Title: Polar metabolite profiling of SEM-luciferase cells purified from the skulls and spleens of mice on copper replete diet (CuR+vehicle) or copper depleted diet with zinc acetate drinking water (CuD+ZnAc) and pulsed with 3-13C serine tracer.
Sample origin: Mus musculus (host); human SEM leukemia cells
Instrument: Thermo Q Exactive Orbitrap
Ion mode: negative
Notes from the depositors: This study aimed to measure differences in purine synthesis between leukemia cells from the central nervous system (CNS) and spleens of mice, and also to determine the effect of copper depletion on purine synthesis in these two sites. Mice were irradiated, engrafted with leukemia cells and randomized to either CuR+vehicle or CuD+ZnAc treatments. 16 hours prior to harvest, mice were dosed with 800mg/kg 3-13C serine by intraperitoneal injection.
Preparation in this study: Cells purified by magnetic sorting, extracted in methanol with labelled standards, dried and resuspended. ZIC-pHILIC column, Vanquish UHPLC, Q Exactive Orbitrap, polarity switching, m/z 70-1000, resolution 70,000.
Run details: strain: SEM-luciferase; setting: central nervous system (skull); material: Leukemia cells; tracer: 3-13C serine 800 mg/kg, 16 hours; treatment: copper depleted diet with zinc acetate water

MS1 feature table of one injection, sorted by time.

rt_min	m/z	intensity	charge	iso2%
6.31	278.061	3.4e5	-	-
6.31	144.002	3.0e5	-	-
6.31	222.983	3.0e5	-	-
6.31	437.075	3.0e5	-	-
6.31	100.012	2.9e5	-	-
6.33	202.049	2.0e6	-	-
6.33	245.044	1.8e6	-	-
6.33	530.122	8.3e5	-	-
6.33	212.024	8.2e5	-	-
6.33	189.091	6.5e5	-	-
6.33	215.021	5.6e5	-	-
6.33	261.074	5.5e5	-	-
6.33	241.036	4.6e5	-	-
6.33	846.593	4.4e5	-	-
6.33	432.084	3.6e5	-	-
6.33	156.031	3.4e5	-	-
6.33	108.004	3.0e5	-	-
6.33	136.994	2.9e5	-	-
6.33	341.197	2.6e5	-	-
6.35	243.052	2.9e6	1	-
6.35	148.034	8.0e5	-	-
6.35	221.082	7.0e5	-	-
6.35	225.041	6.4e5	-	-
6.35	593.119	6.1e5	-	-
6.35	370.060	6.1e5	-	-
6.35	292.032	5.5e5	-	-
6.35	207.031	5.3e5	-	-
6.35	163.077	3.9e5	-	-
6.35	182.071	3.8e5	-	-
6.35	103.040	2.9e5	-	-
6.35	84.009	2.9e5	-	-
6.37	295.886	2.2e6	-	-
6.37	458.904	1.4e6	-	-
6.37	157.124	1.1e6	-	-
6.37	378.136	5.7e5	-	-
6.37	457.061	5.4e5	-	-
6.37	199.025	5.0e5	-	-
6.37	415.010	4.7e5	-	-
6.37	299.881	4.5e5	-	-
6.37	127.040	4.4e5	-	-
6.37	223.047	4.1e5	-	-
6.37	116.935	3.5e5	-	-
6.37	155.035	3.0e5	-	-
6.37	195.031	2.6e5	-	-
6.37	393.093	2.5e5	-	-
6.37	114.020	2.2e5	-	-
6.37	196.029	2.0e5	-	-
6.39	135.046	1.1e6	-	-
6.39	194.992	5.9e5	-	-
6.39	227.202	5.3e5	-	-
6.39	235.047	5.1e5	-	-
6.39	253.034	4.9e5	-	-
6.39	269.132	4.3e5	-	-
6.39	136.994	4.2e5	-	-
6.39	341.173	4.0e5	-	-
6.39	259.005	2.3e5	-	-
6.41	242.177	1.2e6	-	-
6.41	575.109	6.6e5	-	-
6.41	226.040	4.4e5	-	-
6.41	101.036	2.9e5	-	-
6.41	244.974	2.4e5	-	-
6.41	287.924	2.1e5	-	-
6.43	265.149	6.1e5	-	-
6.43	130.051	1.9e5	-	-
6.45	283.265	2.9e6	1	-
6.45	297.154	2.7e6	1	-
6.45	85.030	2.5e6	-	-
6.45	216.016	1.2e6	-	-
6.45	170.994	9.9e5	-	-
6.45	305.052	9.7e5	-	-
6.45	152.981	6.5e5	-	-
6.45	269.213	6.2e5	-	-
6.45	474.088	5.7e5	-	-
6.45	125.900	5.4e5	-	-
6.45	369.100	5.0e5	-	-
6.45	503.197	2.9e5	-	-
6.45	130.999	2.8e5	-	-
6.45	205.072	2.6e5	-	-
6.45	112.041	2.3e5	-	-
6.46	217.036	6.1e5	-	-
6.46	287.965	5.4e5	-	-
6.46	505.066	4.3e5	-	-
6.46	196.062	3.9e5	-	-
6.46	351.143	3.4e5	-	-
6.46	90.028	2.2e5	-	-
6.48	257.031	8.5e5	-	-
6.48	220.120	3.5e5	-	-
6.48	283.069	3.2e5	-	-
6.48	417.952	2.3e5	-	-
6.50	251.078	4.0e5	-	-
6.50	459.060	2.7e5	-	-
6.50	153.991	2.5e5	-	-
6.50	233.067	2.4e5	-	-
6.52	134.048	1.2e6	-	-
6.52	131.035	9.0e5	-	-
6.52	146.083	5.3e5	-	-
6.52	229.036	5.0e5	-	-
6.52	244.008	4.6e5	-	-
6.52	451.092	3.9e5	-	-
6.54	293.177	1.6e6	-	-
6.54	331.049	8.9e5	-	-
6.54	256.237	8.4e5	-	-
6.54	291.009	7.6e5	-	-
6.54	222.099	7.1e5	-	-
6.54	408.061	6.9e5	-	-
6.54	145.051	6.2e5	-	-
6.54	394.945	6.0e5	-	-
6.54	172.958	5.8e5	-	-
6.54	165.020	5.7e5	-	-
6.54	257.971	4.9e5	-	-
6.54	394.932	4.2e5	-	-
6.54	153.992	3.9e5	-	-
6.54	230.011	3.7e5	-	-
6.54	175.062	3.3e5	-	-
6.54	556.072	3.2e5	-	-
6.54	379.090	3.1e5	-	-
6.54	395.008	2.8e5	-	-
6.54	241.218	2.7e5	-	-
6.54	191.057	2.3e5	-	-
6.54	334.999	2.0e5	-	-
6.54	389.055	1.9e5	-	-
6.56	198.005	2.3e5	-	-
6.56	394.757	2.1e5	-	-
6.56	125.002	2.0e5	-	-
6.58	123.902	1.4e6	-	-
6.58	191.040	9.0e5	-	-
6.58	405.086	8.3e5	-	-
6.58	185.987	5.9e5	-	-
6.58	325.999	3.7e5	-	-
6.58	847.596	2.8e5	-	-
6.60	377.055	2.9e5	-	-
6.60	196.029	1.8e5	-	-
6.60	277.945	1.7e5	-	-
6.60	277.145	1.7e5	-	-
6.62	383.116	3.2e6	1	-
6.62	382.064	9.5e5	-	-
6.62	85.005	8.3e5	-	-
6.62	249.062	6.6e5	-	-
6.62	408.048	5.6e5	-	-
6.62	125.900	5.6e5	-	-
6.62	390.050	5.2e5	-	-
6.62	289.058	3.3e5	-	-
6.62	189.052	3.1e5	-	-
6.62	300.018	3.0e5	-	-
6.62	425.059	2.9e5	-	-
6.62	503.197	2.6e5	-	-
6.62	251.998	2.6e5	-	-
6.64	89.025	3.4e6	-	-
6.64	99.009	3.1e6	1	-
6.64	132.031	2.9e5	-	-
6.64	377.074	2.2e5	-	-
6.66	111.020	2.7e6	-	-
6.66	361.079	8.5e5	-	-
6.66	228.001	8.5e5	-	-
6.66	820.576	6.8e5	-	-
6.66	331.068	6.0e5	-	-
6.66	404.046	2.8e5	-	-
6.66	96.960	2.4e5	-	-
6.68	173.094	1.8e6	-	-
6.68	100.004	1.2e6	-	-
6.68	151.997	1.2e6	-	-
6.68	100.986	1.1e6	-	-
6.68	243.063	4.8e5	-	-
6.68	96.009	4.1e5	-	-
6.68	135.971	3.4e5	-	-
6.68	317.016	2.4e5	-	-
6.68	81.046	2.4e5	-	-
6.68	111.995	2.3e5	-	-
6.68	404.090	2.2e5	-	-
6.69	112.988	2.3e6	-	-
6.69	162.041	5.9e5	-	-
6.69	379.070	5.4e5	-	-
6.69	562.996	4.7e5	-	-
6.69	389.074	4.4e5	-	-
6.69	455.083	4.3e5	-	-
6.69	166.015	4.1e5	-	-
6.69	391.090	4.0e5	-	-
6.69	139.994	3.4e5	-	-
6.69	578.933	2.9e5	-	-
6.69	199.010	2.6e5	-	-
6.69	171.988	2.6e5	-	-
6.69	237.078	2.5e5	-	-
6.69	296.890	2.2e5	-	-
6.69	115.040	2.1e5	-	-
6.69	405.049	1.9e5	-	-
6.71	253.094	7.4e5	-	-
6.71	377.060	4.5e5	-	-
6.71	125.900	4.1e5	-	-
6.71	381.033	3.8e5	-	-
6.71	386.036	3.0e5	-	-
6.71	247.995	2.9e5	-	-
6.71	267.073	2.6e5	-	-
6.73	359.050	1.9e6	1	9
6.73	297.884	1.6e6	-	-
6.73	433.081	1.2e6	-	-
6.73	173.082	6.3e5	-	-
6.73	848.608	5.2e5	1	-
6.73	80.012	4.7e5	-	-
6.73	477.070	3.7e5	-	-
6.73	160.062	2.9e5	-	-
